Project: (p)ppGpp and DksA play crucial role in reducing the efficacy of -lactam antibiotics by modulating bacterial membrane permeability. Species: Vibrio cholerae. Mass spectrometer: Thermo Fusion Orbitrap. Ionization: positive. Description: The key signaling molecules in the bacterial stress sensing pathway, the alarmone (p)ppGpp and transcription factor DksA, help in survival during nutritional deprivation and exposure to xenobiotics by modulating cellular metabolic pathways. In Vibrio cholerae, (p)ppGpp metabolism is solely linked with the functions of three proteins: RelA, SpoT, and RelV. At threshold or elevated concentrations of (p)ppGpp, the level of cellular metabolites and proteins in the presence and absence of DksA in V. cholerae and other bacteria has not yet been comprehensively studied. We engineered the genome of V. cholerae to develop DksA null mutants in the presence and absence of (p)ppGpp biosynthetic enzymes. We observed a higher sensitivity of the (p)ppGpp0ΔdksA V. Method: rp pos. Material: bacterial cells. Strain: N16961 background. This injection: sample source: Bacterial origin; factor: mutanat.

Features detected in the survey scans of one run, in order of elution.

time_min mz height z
7.58 313.1987 6.1e3 -
7.58 237.1850 5.8e3 -
7.58 113.0347 5.0e3 -
7.58 299.1984 4.6e3 -
7.58 293.2882 3.7e3 -
7.61 586.9845 1.9e4 -
7.61 205.0859 1.2e4 -
7.61 342.2389 7.4e3 -
7.61 250.9031 6.5e3 -
7.61 265.2164 4.3e3 -
7.61 212.0530 4.3e3 -
7.64 151.9746 6.0e3 -
7.64 207.1591 4.8e3 -
7.64 139.0503 4.3e3 -
7.64 301.1327 3.5e3 -
7.67 153.0911 1.5e4 -
7.67 421.3223 7.6e3 -
7.67 175.0730 6.5e3 -
7.67 277.1047 6.3e3 -
7.70 302.1720 9.5e3 -
7.70 253.2163 9.4e3 -
7.70 171.1015 8.3e3 -
7.70 138.0550 6.3e3 -
7.70 181.0496 5.0e3 -
7.70 145.1224 4.9e3 -
7.70 195.1016 4.5e3 -
7.73 167.1066 1.5e4 -
7.73 345.1950 6.0e3 -
7.73 199.0965 5.8e3 -
7.73 134.0380 5.4e3 -
7.73 193.1223 4.9e3 -
7.73 219.0276 4.7e3 -
7.73 299.2469 4.5e3 -
7.73 277.0960 4.4e3 -
7.73 146.0812 4.4e3 -
7.73 318.1445 4.2e3 -
7.75 148.9757 1.6e4 -
7.75 203.1278 1.4e4 -
7.75 175.0965 8.5e3 -
7.75 88.0839 8.1e3 -
7.75 221.0785 6.3e3 -
7.75 227.1642 5.3e3 -
7.75 126.0551 5.1e3 -
7.75 229.1431 4.7e3 -
7.78 547.3326 3.2e4 -
7.78 183.0628 2.6e4 -
7.78 157.0859 1.0e4 -
7.78 150.0156 4.6e3 -
7.78 392.2877 3.9e3 -
7.81 155.0295 3.1e4 -
7.81 141.0139 1.6e4 -
7.81 593.1579 9.6e3 -
7.81 247.2268 7.8e3 -
7.81 181.0020 6.0e3 -
7.81 253.2527 5.2e3 -
7.81 165.9255 4.7e3 -
7.81 203.0591 4.7e3 -
7.81 308.8617 4.6e3 -
7.81 194.1468 3.7e3 -
7.84 177.1122 2.3e4 -
7.84 181.0835 1.1e4 -
7.84 271.2632 6.0e3 -
7.84 169.0472 4.9e3 -
7.84 280.0968 3.8e3 -
7.87 344.2545 2.2e4 -
7.87 205.0858 1.6e4 -
7.87 218.0280 1.2e4 -
7.87 131.1068 9.9e3 -
7.87 117.9894 8.9e3 -
7.87 405.1246 5.7e3 -
7.87 199.0136 5.5e3 -
7.87 105.0732 5.2e3 -
7.87 244.8861 4.5e3 -
7.87 156.1464 4.3e3 -
7.87 142.0350 4.3e3 -
7.87 279.2724 3.9e3 -
7.90 195.0628 1.9e4 -
7.90 148.9758 1.7e4 -
7.90 193.0836 1.6e4 -
7.90 183.0992 1.1e4 -
7.90 171.1014 8.9e3 -
7.90 122.0094 8.8e3 -
7.90 177.0317 4.7e3 -
7.90 281.2476 4.5e3 -
7.90 243.1955 3.9e3 -
7.90 236.2091 3.4e3 -
7.93 165.1274 6.3e3 -
7.93 167.0701 6.1e3 -
7.93 159.1381 3.9e3 -
7.96 207.0992 2.6e4 -
7.96 659.7251 2.2e4 2
7.96 273.2425 1.3e4 -
7.96 271.1177 9.0e3 -
7.96 179.1055 8.8e3 -
7.96 189.0886 5.7e3 -
7.96 137.0596 5.7e3 -
7.96 163.0734 4.6e3 -
7.96 163.1482 4.1e3 -
7.96 211.2057 4.1e3 -
7.99 652.4116 3.2e4 -
7.99 657.3670 2.1e4 -
7.99 247.0941 2.1e4 -
7.99 293.0996 1.3e4 -
7.99 333.3000 1.2e4 -
7.99 378.2387 1.2e4 -
7.99 225.1123 1.0e4 -
7.99 469.0991 6.6e3 -
7.99 168.0080 3.9e3 -
8.02 329.1572 7.2e3 -
8.05 141.0911 2.3e4 -
8.05 347.2041 1.8e4 -
8.05 325.2221 7.4e3 -
8.05 158.0125 5.5e3 -
8.05 179.1067 5.2e3 -
8.05 225.1468 4.0e3 -
8.08 867.0538 1.4e4 -
8.08 866.3863 1.4e4 -
8.08 185.0801 7.0e3 -
8.08 79.0544 4.9e3 -
8.11 128.0707 6.7e3 -
8.11 153.0523 4.4e3 -
8.11 167.0227 4.2e3 -
8.14 149.0962 1.7e4 -
8.14 175.1329 7.0e3 -
8.14 307.1138 5.7e3 -
8.14 306.2429 5.6e3 -
8.14 153.0068 5.1e3 -
8.14 118.0945 5.1e3 -
8.14 144.9482 4.8e3 -
8.14 207.1359 4.8e3 -
8.17 244.2272 1.4e4 -
8.17 103.9782 1.2e4 -
8.17 185.1172 1.0e4 -
8.17 109.0649 9.9e3 -
8.17 167.0686 6.3e3 -
8.17 441.3072 5.8e3 -
8.17 104.0788 5.6e3 -
8.17 111.0442 5.4e3 -
8.17 269.1360 5.1e3 -
8.17 255.1955 5.1e3 -
8.17 229.1414 4.0e3 -
8.20 164.1046 1.7e4 -
8.20 199.1322 9.7e3 -
8.20 199.1327 8.1e3 -
8.20 146.0812 4.8e3 -
8.20 239.1266 4.6e3 -
8.20 103.0060 4.0e3 -
8.23 251.1853 3.2e4 -
8.23 273.1672 2.0e4 -
8.23 183.1016 1.5e4 -
8.23 567.2992 1.1e4 -
8.23 302.1445 6.5e3 -
8.23 158.0125 6.0e3 -
8.26 593.3659 3.3e4 -
8.26 229.0505 2.4e4 -
8.26 247.0853 2.3e4 -
8.26 180.1594 1.9e4 -
8.26 273.0734 1.2e4 -
8.26 251.0914 1.1e4 -
8.26 207.0685 1.0e4 -
8.26 253.2163 7.3e3 -
8.26 317.2436 5.6e3 -
8.26 176.9845 4.6e3 -
8.29 169.1223 2.9e4 -
8.29 662.7190 2.4e4 -
8.29 589.3120 1.9e4 -
8.29 586.8343 1.5e4 -
8.29 205.0859 1.4e4 -
8.29 567.8317 7.5e3 -
8.29 145.1224 5.5e3 -
8.29 471.1265 5.1e3 -
8.29 231.1591 4.3e3 -
8.32 191.1043 2.9e4 -
8.32 223.0940 2.4e4 -
8.32 104.9635 2.0e4 -
8.32 611.3253 1.5e4 -
8.32 107.0856 1.5e4 -
8.32 133.1013 1.3e4 -
8.32 589.3431 1.3e4 -
8.32 189.0890 1.1e4 -
8.32 217.1071 8.5e3 -
8.32 185.0803 7.3e3 -
8.32 226.1591 6.3e3 -
8.35 203.1278 2.8e4 -
8.35 189.1121 2.7e4 -
8.35 171.1016 2.0e4 -
8.35 233.0767 1.9e4 -
8.35 611.3565 1.8e4 -
8.35 633.3382 1.4e4 -
8.35 221.1162 7.3e3 -
8.35 100.1122 6.5e3 -
8.35 219.0992 4.9e3 -
8.35 256.0792 4.2e3 -
8.38 570.3270 2.7e4 -
8.38 136.0216 2.0e4 -
8.38 140.9525 1.2e4 -
8.38 655.8531 6.8e3 -
8.38 192.0084 6.7e3 -
8.38 172.9787 5.7e3 -
8.38 181.0860 4.8e3 -
8.41 195.0992 3.1e4 -
8.41 141.0909 1.6e4 -
8.41 633.3693 1.3e4 -
8.41 652.8734 1.3e4 -
8.41 181.0711 1.2e4 -
8.41 173.1172 1.1e4 -
8.41 166.0355 1.0e4 -
8.41 463.1308 6.2e3 -
8.41 313.2141 5.6e3 -
8.41 213.1122 5.5e3 -
8.41 265.2527 5.3e3 -
8.43 729.3961 2.7e4 -
8.43 195.0652 2.5e4 -
8.43 136.9896 2.4e4 -
8.43 306.2640 1.6e4 -
8.43 163.0606 1.4e4 -
8.43 696.8996 1.2e4 -
8.43 674.8869 1.2e4 -
8.43 655.3822 9.7e3 -
8.43 250.9031 6.4e3 -
8.43 394.3470 6.2e3 -
8.46 154.9557 1.2e4 -
8.46 197.1148 1.1e4 -
8.46 237.1824 9.2e3 -
8.46 225.1480 6.2e3 -
8.46 247.0941 4.9e3 -
8.46 175.1108 4.1e3 -
8.49 205.0858 1.2e4 -
8.49 173.9848 1.1e4 -
8.49 229.1411 1.1e4 -
8.49 142.9494 8.1e3 -
8.49 212.0530 5.6e3 -
8.49 209.0785 4.9e3 -
8.52 180.0511 2.9e4 -
8.52 202.0330 2.0e4 -
8.52 159.9823 8.2e3 -
8.52 133.9617 7.5e3 -
8.52 127.9794 6.2e3 -
8.52 345.1950 5.0e3 -
8.55 405.2460 1.6e4 -
8.55 159.9692 9.4e3 -
8.55 243.0992 8.2e3 -
8.55 289.1047 6.4e3 -
8.55 374.0978 6.1e3 -
8.55 151.0965 5.0e3 -
8.58 471.1263 2.1e4 -
8.58 257.0784 1.4e4 -
8.58 141.0909 1.2e4 -
8.58 235.0956 1.1e4 -
8.58 133.9588 7.4e3 -
8.61 175.0754 1.7e4 -
8.61 251.1252 1.3e4 -
8.61 185.0807 8.3e3 -
8.61 291.1203 6.4e3 -
8.61 116.0529 6.2e3 -
8.61 178.9637 5.9e3 -
8.61 235.1307 5.8e3 -
8.61 203.1794 5.5e3 -
8.61 335.1103 5.2e3 -
8.64 144.1384 1.6e4 -
8.64 82.9450 8.5e3 -
8.64 207.1367 6.1e3 -
8.64 238.2278 5.5e3 -
8.64 144.9482 4.7e3 -
8.67 217.1198 2.1e4 -
8.67 81.0530 6.4e3 -
8.70 241.0294 2.1e4 -
8.70 759.1833 1.9e4 1
8.70 225.1484 9.2e3 -
8.70 136.1050 7.2e3 -
8.70 375.1830 5.7e3 -
8.73 309.2273 1.5e4 -
8.73 251.1643 1.4e4 -
8.73 277.2651 1.1e4 -
8.73 120.0198 9.5e3 -
8.73 81.0171 8.1e3 -
8.73 122.9295 7.1e3 -
8.73 208.1777 6.6e3 -
8.73 154.9647 5.7e3 -
8.73 331.2843 5.5e3 -
8.73 206.0668 5.3e3 -
8.73 169.0472 4.5e3 -
8.73 373.1046 4.3e3 -
8.76 203.1066 3.2e4 -
8.76 231.1592 2.1e4 -
8.76 144.9809 7.4e3 -
8.76 143.9591 6.5e3 -
8.76 158.0125 5.9e3 -
8.79 130.9630 1.7e4 -
8.79 207.1591 1.4e4 -
8.79 109.0761 7.9e3 -
8.79 70.9806 7.4e3 -
8.79 143.9969 6.8e3 -
8.79 88.9686 6.6e3 -
8.82 235.1541 3.1e4 -
8.82 151.0754 1.8e4 -
8.82 191.9721 1.1e4 -
8.82 256.1543 8.3e3 -
8.82 241.0836 8.1e3 -
8.82 221.1170 8.1e3 -
8.82 175.1329 6.2e3 -
8.82 136.9542 5.4e3 -
8.85 179.1067 2.9e4 -
8.85 239.1280 1.9e4 -
8.85 291.1202 1.7e4 -
8.85 125.9863 1.5e4 -
8.85 205.1203 1.3e4 -
8.85 313.2738 8.6e3 -
8.85 332.2796 7.0e3 -
8.85 116.0165 6.3e3 -
8.85 84.0445 5.1e3 -
8.85 103.0064 5.0e3 -
8.88 197.1172 3.1e4 -
8.88 107.9669 2.6e4 -
8.88 155.1067 2.6e4 -
8.88 214.0896 2.6e4 -
8.88 294.1701 2.2e4 -
8.88 177.0897 2.0e4 -
8.88 80.9480 2.0e4 -
8.88 181.1223 1.4e4 -
8.88 269.2112 1.2e4 -
8.88 123.0805 9.7e3 -
8.88 359.2106 9.0e3 -
8.88 299.2467 6.1e3 -
8.88 86.0602 5.5e3 -
8.91 157.0836 3.3e4 -
8.91 141.9587 3.1e4 -
8.91 293.1358 2.3e4 -
8.91 263.1252 9.0e3 -
8.91 288.1806 7.1e3 -
8.91 319.1416 5.8e3 -
8.91 306.2428 5.5e3 -
8.94 87.0442 2.0e4 -
8.94 240.1650 1.7e4 -
8.94 149.0961 1.3e4 -
8.94 88.9911 9.3e3 -
8.94 365.1056 6.7e3 -
8.94 287.1254 6.2e3 -
8.94 282.2792 6.1e3 -
8.94 102.0093 4.7e3 -
8.97 401.1596 3.3e4 -
8.97 185.1172 3.3e4 -
8.97 214.1802 3.0e4 -
8.97 455.1313 2.4e4 -
8.97 217.1199 2.0e4 -
8.97 183.1372 2.0e4 -
8.97 277.1047 1.5e4 -
8.97 165.0910 1.1e4 -
8.97 186.2216 9.8e3 -
8.97 199.1326 9.4e3 -
8.97 118.0945 8.4e3 -
8.97 183.1016 7.8e3 -
8.97 468.1022 7.2e3 -
8.97 235.0965 6.4e3 -
8.97 85.0649 5.7e3 -
9.00 278.2690 2.3e4 1
9.00 419.1701 2.2e4 -
9.00 283.1179 1.5e4 -
9.00 225.1483 1.2e4 -
9.00 253.1436 1.2e4 -
9.00 201.1485 8.2e3 -
9.00 105.0398 8.0e3 -
9.00 221.1168 7.5e3 -
9.00 142.0350 7.1e3 -
9.00 285.1097 6.6e3 -
9.00 139.0503 5.5e3 -
9.00 198.0373 5.4e3 -
9.03 167.1067 3.3e4 -
9.03 203.1065 2.9e4 -
9.03 187.1329 1.3e4 -
9.03 275.1253 1.3e4 -
9.03 239.1281 1.0e4 -
9.03 189.0889 1.0e4 -
9.03 151.0452 1.0e4 -
9.03 307.1516 9.6e3 -
9.03 243.0992 7.9e3 -
9.03 223.0955 7.5e3 -
9.05 453.1885 1.8e4 -
9.05 307.1156 1.6e4 -
9.05 448.2331 1.5e4 -
9.05 209.1173 1.0e4 -
9.05 225.0886 7.9e3 -
9.05 563.1616 5.8e3 -
9.05 181.0836 5.3e3 -
9.08 367.2692 1.7e4 -
9.08 140.0319 1.3e4 -
9.08 229.1199 1.2e4 -
9.08 442.3010 1.2e4 -
9.08 389.2510 1.1e4 -
9.08 241.2049 7.8e3 -
9.08 259.2268 6.0e3 -
9.11 179.1043 2.2e4 -
9.11 163.1118 1.5e4 -
9.11 256.1600 1.2e4 -
9.11 94.0653 1.2e4 -
9.11 177.0071 7.2e3 -
9.11 172.9787 7.2e3 -
9.14 284.2277 3.1e4 -
9.14 305.1359 1.8e4 -
9.14 225.1962 7.0e3 -
